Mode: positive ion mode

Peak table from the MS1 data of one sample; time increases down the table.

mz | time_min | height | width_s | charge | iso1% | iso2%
284.905 | 9.03 | 7.8e0 | 9 | - | - | -
468.242 | 9.03 | 7.1e0 | 9 | - | - | -
112.960 | 9.05 | 2.0e1 | 20 | - | - | -
185.924 | 9.05 | 1.4e1 | 10 | - | - | -
142.963 | 9.05 | 1.3e1 | 13 | - | - | -
153.957 | 9.05 | 1.3e1 | 10 | - | - | -
102.965 | 9.05 | 9.1e0 | 6 | - | - | -
248.016 | 9.05 | 6.1e0 | 11 | - | - | -
251.023 | 9.06 | 1.4e1 | 12 | - | - | -
108.518 | 9.06 | 9.1e0 | 12 | - | - | -
304.847 | 9.06 | 9.0e0 | 8 | - | - | -
211.434 | 9.06 | 7.1e0 | 4 | - | - | -
113.014 | 9.06 | 4.1e0 | 12 | - | - | -
111.521 | 9.08 | 1.7e1 | 6 | - | - | -
390.952 | 9.08 | 5.5e0 | 8 | - | - | -
241.884 | 9.10 | 1.9e1 | 8 | - | - | -
554.244 | 9.10 | 1.8e1 | 14 | - | - | -
102.090 | 9.10 | 1.2e1 | 12 | - | - | -
149.026 | 9.10 | 8.1e0 | 8 | - | - | -
131.975 | 9.10 | 6.1e0 | 6 | - | - | -
118.956 | 9.10 | 5.1e0 | 4 | - | - | -
100.863 | 9.10 | 5.1e0 | 7 | - | - | -
127.967 | 9.10 | 5.1e0 | 8 | - | - | -
129.062 | 9.11 | 6.5e0 | 7 | - | - | -
355.611 | 9.11 | 5.1e0 | 9 | - | - | -
147.950 | 9.13 | 1.9e1 | 12 | - | - | -
425.133 | 9.13 | 1.7e1 | 7 | - | - | -
415.133 | 9.13 | 1.6e1 | 11 | - | - | -
295.080 | 9.13 | 1.4e1 | 4 | - | - | -
591.032 | 9.13 | 1.3e1 | 10 | - | - | -
265.109 | 9.13 | 1.1e1 | 6 | - | - | -
355.604 | 9.13 | 7.2e0 | 6 | - | - | -
506.108 | 9.13 | 6.1e0 | 5 | - | - | -
487.099 | 9.15 | 2.0e1 | 14 | - | - | -
223.046 | 9.15 | 1.7e1 | 6 | - | - | -
122.068 | 9.15 | 1.7e1 | 16 | - | - | -
119.959 | 9.15 | 1.4e1 | 21 | - | - | -
554.261 | 9.15 | 1.0e1 | 6 | - | - | -
493.102 | 9.15 | 9.1e0 | 7 | - | - | -
153.960 | 9.17 | 1.6e1 | 7 | - | - | -
791.393 | 9.17 | 1.4e1 | 10 | - | - | -
313.905 | 9.17 | 1.3e1 | 9 | - | - | -
101.074 | 9.17 | 1.2e1 | 10 | - | - | -
177.050 | 9.17 | 3.0e0 | 8 | - | - | -
178.986 | 9.18 | 1.8e1 | 16 | - | - | -
589.043 | 9.18 | 1.4e1 | 4 | - | - | -
267.902 | 9.18 | 1.1e1 | 9 | - | - | -
147.066 | 9.18 | 1.0e1 | 14 | - | - | -
108.964 | 9.20 | 1.4e1 | 18 | - | - | -
118.961 | 9.23 | 8.1e0 | 5 | - | - | -
102.093 | 9.23 | 6.1e0 | 5 | - | - | -
100.060 | 9.23 | 4.1e0 | 7 | - | - | -
124.962 | 9.25 | 1.1e1 | 12 | - | - | -
110.954 | 9.27 | 3.0e0 | 4 | - | - | -
130.967 | 9.28 | 2.0e1 | 10 | - | - | -
184.921 | 9.28 | 1.6e1 | 12 | - | - | -
308.886 | 9.28 | 5.1e0 | 5 | - | - | -
245.883 | 9.32 | 1.3e1 | 8 | - | - | -
260.881 | 9.32 | 1.0e1 | 6 | - | - | -
181.925 | 9.34 | 1.6e1 | 15 | - | - | -
108.515 | 9.34 | 1.4e1 | 11 | - | - | -
236.944 | 9.34 | 6.8e0 | 8 | - | - | -
112.957 | 9.35 | 1.7e1 | 10 | - | - | -
147.949 | 9.35 | 1.5e1 | 7 | - | - | -
101.072 | 9.37 | 1.3e1 | 17 | - | - | -
159.972 | 9.37 | 8.6e0 | 11 | - | - | -
256.916 | 9.37 | 5.1e0 | 10 | - | - | -
187.923 | 9.39 | 2.1e1 | 17 | - | - | -
124.958 | 9.40 | 1.0e1 | 19 | - | - | -
110.979 | 9.40 | 7.3e0 | 10 | - | - | -
189.927 | 9.40 | 7.1e0 | 14 | - | - | -
109.515 | 9.40 | 6.1e0 | 34 | - | - | -
188.979 | 9.40 | 5.1e0 | 4 | - | - | -
153.960 | 9.42 | 1.4e1 | 7 | - | - | -
171.149 | 9.42 | 8.1e0 | 22 | - | - | -
126.964 | 9.44 | 1.1e1 | 8 | - | - | -
263.895 | 9.44 | 6.1e0 | 8 | - | - | -
147.932 | 9.45 | 1.2e1 | 11 | - | - | -
161.974 | 9.45 | 8.1e0 | 12 | - | - | -
111.966 | 9.47 | 6.1e0 | 8 | - | - | -
306.892 | 9.52 | 1.4e1 | 10 | - | - | -
153.131 | 9.52 | 7.1e0 | 9 | - | - | -
106.903 | 9.52 | 4.1e0 | 8 | - | - | -
185.989 | 9.54 | 1.2e1 | 12 | - | - | -
116.963 | 9.54 | 1.0e1 | 6 | - | - | -
298.864 | 9.56 | 1.4e1 | 13 | - | - | -
128.949 | 9.56 | 1.4e1 | 9 | - | - | -
267.900 | 9.57 | 9.6e0 | 12 | - | - | -
223.991 | 9.57 | 9.1e0 | 8 | - | - | -
118.963 | 9.57 | 8.1e0 | 5 | - | - | -
178.990 | 9.59 | 1.6e1 | 38 | - | - | -
181.928 | 9.59 | 1.6e1 | 14 | - | - | -
130.970 | 9.59 | 1.4e1 | 10 | - | - | -
265.878 | 9.59 | 1.2e1 | 12 | - | - | -
102.963 | 9.59 | 6.1e0 | 11 | - | - | -
155.005 | 9.61 | 7.1e0 | 11 | - | - | -
109.970 | 9.62 | 1.5e1 | 14 | - | - | -
252.865 | 9.62 | 1.1e1 | 7 | - | - | -
159.970 | 9.62 | 1.0e1 | 9 | - | - | -
102.507 | 9.64 | 1.3e1 | 30 | - | - | -
179.063 | 9.64 | 6.1e0 | 10 | - | - | -
133.927 | 9.64 | 4.1e0 | 7 | - | - | -
128.953 | 9.66 | 1.8e1 | 7 | - | - | -
101.095 | 9.68 | 5.1e0 | 9 | - | - | -
189.929 | 9.69 | 1.2e1 | 12 | - | - | -
284.908 | 9.69 | 9.1e0 | 10 | - | - | -
111.522 | 9.71 | 1.5e1 | 9 | - | - | -
159.965 | 9.71 | 1.2e1 | 15 | - | - | -
172.984 | 9.71 | 6.1e0 | 11 | - | - | -
108.514 | 9.73 | 1.3e1 | 14 | - | - | -
252.850 | 9.73 | 9.5e0 | 8 | - | - | -
257.858 | 9.73 | 9.1e0 | 11 | - | - | -
184.919 | 9.73 | 9.1e0 | 7 | - | - | -
250.861 | 9.73 | 9.1e0 | 8 | - | - | -
350.246 | 9.73 | 5.1e0 | 7 | - | - | -
124.963 | 9.76 | 1.1e1 | 6 | - | - | -
118.959 | 9.76 | 8.1e0 | 5 | - | - | -
130.965 | 9.78 | 1.3e1 | 12 | - | - | -
161.970 | 9.78 | 9.1e0 | 5 | - | - | -
155.966 | 9.81 | 7.1e0 | 9 | - | - | -
144.967 | 9.83 | 1.2e1 | 7 | - | - | -
185.925 | 9.85 | 1.7e1 | 20 | - | - | -
297.082 | 9.85 | 1.2e1 | 6 | - | - | -
252.859 | 9.85 | 1.1e1 | 4 | - | - | -
101.070 | 9.85 | 9.1e0 | 19 | - | - | -
156.993 | 9.86 | 9.6e0 | 8 | - | - | -
153.958 | 9.88 | 1.7e1 | 11 | - | - | -
313.903 | 9.88 | 1.1e1 | 15 | - | - | -
110.976 | 9.88 | 8.1e0 | 7 | - | - | -
181.924 | 9.90 | 1.0e1 | 17 | - | - | -
100.430 | 9.91 | 4.6e0 | 7 | - | - | -
114.016 | 9.91 | 3.0e0 | 6 | - | - | -
223.993 | 9.93 | 1.2e1 | 6 | - | - | -
155.964 | 9.93 | 5.9e0 | 8 | - | - | -
293.881 | 9.95 | 1.3e1 | 11 | - | - | -
159.969 | 9.95 | 1.3e1 | 17 | - | - | -
291.889 | 9.96 | 1.1e1 | 9 | - | - | -
236.940 | 9.96 | 9.1e0 | 8 | - | - | -
135.930 | 9.96 | 5.1e0 | 8 | - | - | -
147.940 | 9.98 | 1.9e1 | 7 | - | - | -
103.963 | 9.98 | 1.0e1 | 14 | - | - | -
387.178 | 9.98 | 9.1e0 | 7 | - | - | -
113.016 | 9.98 | 8.1e0 | 8 | - | - | -
183.922 | 9.98 | 5.1e0 | 8 | - | - | -
297.082 | 10.00 | 1.6e1 | 5 | - | - | -
184.924 | 10.00 | 1.6e1 | 8 | - | - | -
250.856 | 10.00 | 9.1e0 | 12 | - | - | -
189.927 | 10.02 | 9.1e0 | 10 | - | - | -
108.962 | 10.03 | 1.7e1 | 29 | - | - | -
242.884 | 10.03 | 6.1e0 | 7 | - | - | -
128.951 | 10.05 | 1.8e1 | 38 | - | - | -
135.971 | 10.07 | 2.1e1 | 65 | - | - | -
109.513 | 10.07 | 4.1e0 | 8 | - | - | -
114.967 | 10.08 | 2.1e1 | 10 | - | - | -
187.922 | 10.12 | 1.5e1 | 8 | - | - | -
135.114 | 10.12 | 1.5e1 | 14 | - | - | -
111.117 | 10.12 | 1.1e1 | 26 | - | - | -
102.095 | 10.12 | 6.1e0 | 8 | - | - | -
100.151 | 10.12 | 6.1e0 | 10 | - | - | -
153.963 | 10.13 | 1.6e1 | 10 | - | - | -
101.073 | 10.17 | 1.3e1 | 15 | - | - | -
135.971 | 10.19 | 2.1e1 | 65 | - | - | -
291.889 | 10.19 | 1.4e1 | 6 | - | - | -
109.973 | 10.19 | 1.0e1 | 15 | - | - | -
111.971 | 10.20 | 9.1e0 | 8 | - | - | -
100.926 | 10.20 | 5.1e0 | 12 | - | - | -
181.926 | 10.22 | 1.7e1 | 14 | - | - | -
291.882 | 10.22 | 1.1e1 | 16 | - | - | -
101.367 | 10.22 | 5.1e0 | 9 | - | - | -
130.966 | 10.24 | 1.8e1 | 30 | - | - | -
258.895 | 10.24 | 9.3e0 | 6 | - | - | -
110.975 | 10.24 | 5.1e0 | 5 | - | - | -
165.984 | 10.24 | 4.1e0 | 7 | - | - | -
187.927 | 10.25 | 2.0e1 | 9 | - | - | -
128.031 | 10.25 | 1.0e1 | 13 | - | - | -
112.959 | 10.27 | 1.4e1 | 19 | - | - | -
119.958 | 10.29 | 1.9e1 | 15 | - | - | -
389.809 | 10.29 | 5.1e0 | 7 | - | - | -
114.961 | 10.30 | 2.0e1 | 13 | - | - | -
223.064 | 10.30 | 5.1e0 | 8 | - | - | -
153.130 | 10.32 | 1.6e1 | 6 | - | - | -
118.960 | 10.32 | 1.2e1 | 10 | - | - | -
116.968 | 10.32 | 1.0e1 | 13 | - | - | -
102.009 | 10.32 | 8.1e0 | 28 | - | - | -
259.889 | 10.32 | 7.5e0 | 7 | - | - | -
121.958 | 10.32 | 5.1e0 | 16 | - | - | -
178.989 | 10.34 | 1.2e1 | 10 | - | - | -
244.887 | 10.34 | 1.1e1 | 7 | - | - | -
130.963 | 10.36 | 1.1e1 | 12 | - | - | -
223.990 | 10.36 | 7.1e0 | 8 | - | - | -
202.427 | 10.37 | 6.1e0 | 9 | - | - | -
429.190 | 10.37 | 5.1e0 | 6 | - | - | -
250.867 | 10.39 | 1.7e1 | 4 | - | - | -
144.961 | 10.39 | 8.2e0 | 12 | - | - | -
102.005 | 10.39 | 5.9e0 | 4 | - | - | -
159.968 | 10.41 | 9.1e0 | 8 | - | - | -
109.515 | 10.42 | 4.1e0 | 10 | - | - | -
111.521 | 10.44 | 9.1e0 | 34 | - | - | -
300.868 | 10.44 | 7.1e0 | 10 | - | - | -
183.962 | 10.44 | 6.3e0 | 8 | - | - | -
160.953 | 10.44 | 3.0e0 | 9 | - | - | -
153.962 | 10.46 | 1.5e1 | 32 | - | - | -
181.121 | 10.47 | 1.6e1 | 12 | - | - | -
102.507 | 10.47 | 1.2e1 | 14 | - | - | -
103.961 | 10.49 | 9.1e0 | 6 | - | - | -
147.935 | 10.51 | 1.1e1 | 13 | - | - | -
142.962 | 10.51 | 9.7e0 | 9 | - | - | -
213.143 | 10.51 | 9.1e0 | 11 | - | - | -
308.889 | 10.51 | 8.1e0 | 8 | - | - | -
128.030 | 10.51 | 8.1e0 | 8 | - | - | -
100.459 | 10.51 | 5.1e0 | 10 | - | - | -
135.972 | 10.53 | 1.5e1 | 14 | - | - | -
109.967 | 10.53 | 1.3e1 | 15 | - | - | -
178.990 | 10.53 | 1.2e1 | 5 | - | - | -
109.513 | 10.53 | 6.1e0 | 27 | - | - | -
105.961 | 10.53 | 4.1e0 | 7 | - | - | -
112.956 | 10.54 | 1.5e1 | 8 | - | - | -
100.880 | 10.54 | 4.1e0 | 9 | - | - | -
114.966 | 10.56 | 2.0e1 | 12 | - | - | -
245.884 | 10.56 | 1.4e1 | 11 | - | - | -
118.957 | 10.56 | 1.0e1 | 5 | - | - | -
131.974 | 10.58 | 5.7e0 | 11 | - | - | -
185.919 | 10.59 | 1.3e1 | 11 | - | - | -
300.862 | 10.59 | 8.1e0 | 9 | - | - | -
100.094 | 10.59 | 7.0e0 | 6 | - | - | -
149.935 | 10.61 | 1.7e1 | 9 | - | - | -
110.976 | 10.61 | 1.1e1 | 12 | - | - | -
211.425 | 10.63 | 1.0e1 | 7 | - | - | -
265.885 | 10.63 | 6.3e0 | 6 | - | - | -
130.965 | 10.64 | 1.3e1 | 6 | - | - | -
153.124 | 10.64 | 9.1e0 | 11 | - | - | -
126.966 | 10.64 | 8.1e0 | 14 | - | - | -
158.003 | 10.64 | 7.1e0 | 11 | - | - | -
155.971 | 10.64 | 7.1e0 | 8 | - | - | -
108.516 | 10.66 | 1.6e1 | 7 | - | - | -
100.961 | 10.68 | 2.2e1 | 5 | - | - | -
181.923 | 10.68 | 1.5e1 | 10 | - | - | -
252.856 | 10.68 | 1.3e1 | 5 | - | - | -
313.900 | 10.68 | 1.3e1 | 10 | - | - | -
111.970 | 10.68 | 1.2e1 | 14 | - | - | -
245.880 | 10.70 | 1.9e1 | 40 | - | - | -
178.990 | 10.70 | 1.0e1 | 6 | - | - | -
161.969 | 10.70 | 9.1e0 | 12 | - | - | -
102.010 | 10.70 | 7.1e0 | 6 | - | - | -
100.411 | 10.70 | 4.1e0 | 13 | - | - | -
109.971 | 10.71 | 1.2e1 | 12 | - | - | -
111.520 | 10.71 | 9.3e0 | 9 | - | - | -
149.020 | 10.71 | 8.1e0 | 11 | - | - | -
185.993 | 10.71 | 8.1e0 | 9 | - | - | -
128.029 | 10.71 | 6.1e0 | 4 | - | - | -
147.930 | 10.73 | 1.6e1 | 8 | - | - | -
178.996 | 10.73 | 1.4e1 | 8 | - | - | -
291.882 | 10.75 | 1.4e1 | 5 | - | - | -
135.968 | 10.76 | 1.7e1 | 4 | - | - | -
128.951 | 10.76 | 1.7e1 | 8 | - | - | -
185.923 | 10.76 | 1.7e1 | 13 | - | - | -
124.958 | 10.76 | 1.0e1 | 21 | - | - | -
156.989 | 10.76 | 9.5e0 | 9 | - | - | -
295.886 | 10.80 | 1.1e1 | 8 | - | - | -
116.967 | 10.81 | 1.0e1 | 16 | - | - | -
303.885 | 10.81 | 5.1e0 | 13 | - | - | -
297.080 | 10.83 | 1.6e1 | 14 | - | - | -
108.961 | 10.83 | 1.0e1 | 31 | - | - | -
223.990 | 10.83 | 1.0e1 | 15 | - | - | -
183.920 | 10.83 | 7.1e0 | 17 | - | - | -
426.830 | 10.83 | 3.0e0 | 9 | - | - | -
102.968 | 10.85 | 6.1e0 | 13 | - | - | -
250.866 | 10.87 | 1.8e1 | 12 | - | - | -
121.955 | 10.88 | 6.1e0 | 9 | - | - | -
102.130 | 10.88 | 4.1e0 | 14 | - | - | -
102.948 | 10.88 | 4.1e0 | 6 | - | - | -
262.887 | 10.92 | 6.1e0 | 10 | - | - | -
341.869 | 10.92 | 6.1e0 | 9 | - | - | -
263.886 | 10.93 | 9.1e0 | 8 | - | - | -
100.344 | 10.93 | 3.0e0 | 9 | - | - | -
250.859 | 10.95 | 1.4e1 | 13 | - | - | -
124.964 | 10.95 | 7.1e0 | 8 | - | - | -
780.562 | 10.95 | 3.0e0 | 5 | - | - | -
241.883 | 10.97 | 2.1e1 | 8 | - | - | -
112.957 | 11.00 | 1.8e1 | 46 | - | - | -
110.973 | 11.00 | 8.2e0 | 9 | - | - | -
110.017 | 11.02 | 3.0e0 | 8 | - | - | -
149.940 | 11.04 | 1.3e1 | 10 | - | - | -
293.885 | 11.04 | 1.0e1 | 9 | - | - | -
223.068 | 11.04 | 7.1e0 | 7 | - | - | -
149.020 | 11.04 | 6.1e0 | 16 | - | - | -
184.923 | 11.05 | 1.3e1 | 11 | - | - | -
126.964 | 11.05 | 1.1e1 | 4 | - | - | -
118.962 | 11.05 | 7.1e0 | 8 | - | - | -
179.064 | 11.05 | 6.1e0 | 14 | - | - | -
101.071 | 11.07 | 1.7e1 | 37 | - | - | -
125.964 | 11.07 | 1.7e1 | 15 | - | - | -
119.956 | 11.07 | 1.5e1 | 29 | - | - | -
102.013 | 11.07 | 6.1e0 | 16 | - | - | -
118.967 | 11.10 | 5.6e0 | 7 | - | - | -
106.906 | 11.10 | 5.1e0 | 7 | - | - | -
128.955 | 11.12 | 1.5e1 | 11 | - | - | -
111.518 | 11.12 | 1.4e1 | 8 | - | - | -
153.126 | 11.12 | 8.1e0 | 16 | - | - | -
100.416 | 11.14 | 7.1e0 | 13 | - | - | -
297.866 | 11.14 | 5.1e0 | 8 | - | - | -
110.015 | 11.14 | 4.1e0 | 6 | - | - | -
183.926 | 11.15 | 7.1e0 | 12 | - | - | -
281.251 | 11.15 | 5.2e0 | 10 | - | - | -
116.973 | 11.17 | 1.0e1 | 13 | - | - | -
286.907 | 11.19 | 1.0e1 | 16 | - | - | -
391.278 | 11.19 | 1.0e1 | 8 | - | - | -
185.923 | 11.21 | 1.6e1 | 14 | - | - | -
181.926 | 11.21 | 1.6e1 | 18 | - | - | -
102.008 | 11.21 | 6.1e0 | 10 | - | - | -
250.860 | 11.22 | 1.3e1 | 16 | - | - | -
297.082 | 11.24 | 1.0e1 | 7 | - | - | -
281.044 | 11.24 | 8.1e0 | 16 | - | - | -
114.958 | 11.26 | 1.6e1 | 13 | - | - | -
158.003 | 11.26 | 9.1e0 | 9 | - | - | -
101.469 | 11.26 | 4.1e0 | 7 | - | - | -
100.194 | 11.26 | 4.1e0 | 7 | - | - | -
103.963 | 11.27 | 1.1e1 | 13 | - | - | -
154.965 | 11.29 | 1.9e1 | 10 | - | - | -
119.961 | 11.29 | 1.3e1 | 39 | - | - | -
125.966 | 11.31 | 1.2e1 | 7 | - | - | -
100.959 | 11.32 | 1.9e1 | 14 | - | - | -
140.949 | 11.32 | 1.9e1 | 6 | - | - | -
128.028 | 11.32 | 8.1e0 | 8 | - | - | -
142.991 | 11.34 | 2.1e1 | 8 | - | - | -
111.519 | 11.34 | 2.0e1 | 4 | - | - | -
245.883 | 11.34 | 1.8e1 | 24 | - | - | -
153.960 | 11.34 | 1.5e1 | 14 | - | - | -
189.926 | 11.34 | 7.1e0 | 5 | - | - | -
250.866 | 11.36 | 1.3e1 | 6 | - | - | -
108.515 | 11.38 | 1.4e1 | 26 | - | - | -
128.952 | 11.38 | 1.2e1 | 11 | - | - | -
184.925 | 11.38 | 1.1e1 | 22 | - | - | -
100.911 | 11.38 | 3.0e0 | 7 | - | - | -
135.973 | 11.39 | 1.8e1 | 6 | - | - | -
124.957 | 11.39 | 8.1e0 | 8 | - | - | -
261.886 | 11.39 | 6.1e0 | 9 | - | - | -
293.886 | 11.41 | 1.0e1 | 8 | - | - | -
140.953 | 11.43 | 2.0e1 | 8 | - | - | -
335.276 | 11.43 | 7.1e0 | 4 | - | - | -
142.996 | 11.44 | 1.5e1 | 11 | - | - | -
102.508 | 11.44 | 1.2e1 | 10 | - | - | -
146.965 | 11.44 | 8.1e0 | 10 | - | - | -
125.970 | 11.46 | 1.4e1 | 10 | - | - | -
223.989 | 11.46 | 9.1e0 | 6 | - | - | -
211.428 | 11.48 | 1.0e1 | 26 | - | - | -
109.971 | 11.48 | 1.0e1 | 14 | - | - | -
102.504 | 11.49 | 9.1e0 | 10 | - | - | -
189.929 | 11.49 | 9.1e0 | 14 | - | - | -
108.965 | 11.49 | 6.1e0 | 8 | - | - | -
158.008 | 11.49 | 5.1e0 | 8 | - | - | -
185.923 | 11.53 | 1.2e1 | 13 | - | - | -
174.955 | 11.53 | 5.1e0 | 15 | - | - | -
195.993 | 11.53 | 4.1e0 | 9 | - | - | -
111.519 | 11.58 | 1.5e1 | 6 | - | - | -
245.878 | 11.60 | 2.2e1 | 9 | - | - | -
126.967 | 11.60 | 7.1e0 | 7 | - | - | -
100.873 | 11.60 | 4.1e0 | 10 | - | - | -
160.956 | 11.60 | 3.0e0 | 8 | - | - | -
245.886 | 11.61 | 1.6e1 | 15 | - | - | -
155.966 | 11.61 | 8.1e0 | 10 | - | - | -
114.952 | 11.63 | 9.2e0 | 5 | - | - | -
118.964 | 11.63 | 8.1e0 | 10 | - | - | -
701.323 | 11.63 | 4.1e0 | 14 | - | - | -
154.967 | 11.65 | 1.9e1 | 49 | - | - | -
293.881 | 11.65 | 1.1e1 | 8 | - | - | -
114.974 | 11.65 | 8.7e0 | 7 | - | - | -
155.006 | 11.65 | 5.9e0 | 11 | - | - | -
100.960 | 11.66 | 1.7e1 | 8 | - | - | -
184.927 | 11.66 | 1.3e1 | 7 | - | - | -
109.968 | 11.66 | 1.3e1 | 8 | - | - | -
130.966 | 11.66 | 1.0e1 | 5 | - | - | -
179.070 | 11.66 | 1.0e1 | 3 | - | - | -
242.879 | 11.66 | 5.1e0 | 10 | - | - | -
106.906 | 11.68 | 6.1e0 | 9 | - | - | -
189.934 | 11.70 | 7.4e0 | 9 | - | - | -
187.928 | 11.72 | 2.2e1 | 9 | - | - | -
149.938 | 11.72 | 1.2e1 | 11 | - | - | -
128.033 | 11.72 | 4.1e0 | 7 | - | - | -
103.962 | 11.77 | 9.1e0 | 26 | - | - | -
185.983 | 11.77 | 8.1e0 | 4 | - | - | -
704.542 | 11.77 | 7.1e0 | 7 | - | - | -
112.973 | 11.78 | 9.1e0 | 7 | - | - | -
281.047 | 11.78 | 8.2e0 | 19 | - | - | -
100.436 | 11.78 | 6.1e0 | 4 | - | - | -
131.973 | 11.78 | 3.8e0 | 7 | - | - | -
124.961 | 11.80 | 8.5e0 | 16 | - | - | -
282.279 | 11.80 | 8.2e0 | 8 | - | - | -
112.516 | 11.80 | 8.1e0 | 9 | - | - | -
172.989 | 11.82 | 5.1e0 | 9 | - | - | -
293.881 | 11.83 | 1.1e1 | 5 | - | - | -
112.957 | 11.83 | 1.0e1 | 13 | - | - | -
128.956 | 11.83 | 8.1e0 | 6 | - | - | -
245.883 | 11.85 | 1.7e1 | 10 | - | - | -
179.068 | 11.85 | 5.1e0 | 6 | - | - | -
241.879 | 11.87 | 2.0e1 | 11 | - | - | -
102.008 | 11.87 | 9.1e0 | 20 | - | - | -
161.966 | 11.87 | 7.6e0 | 6 | - | - | -
195.999 | 11.87 | 6.1e0 | 7 | - | - | -
572.427 | 11.89 | 1.8e1 | 7 | - | - | -
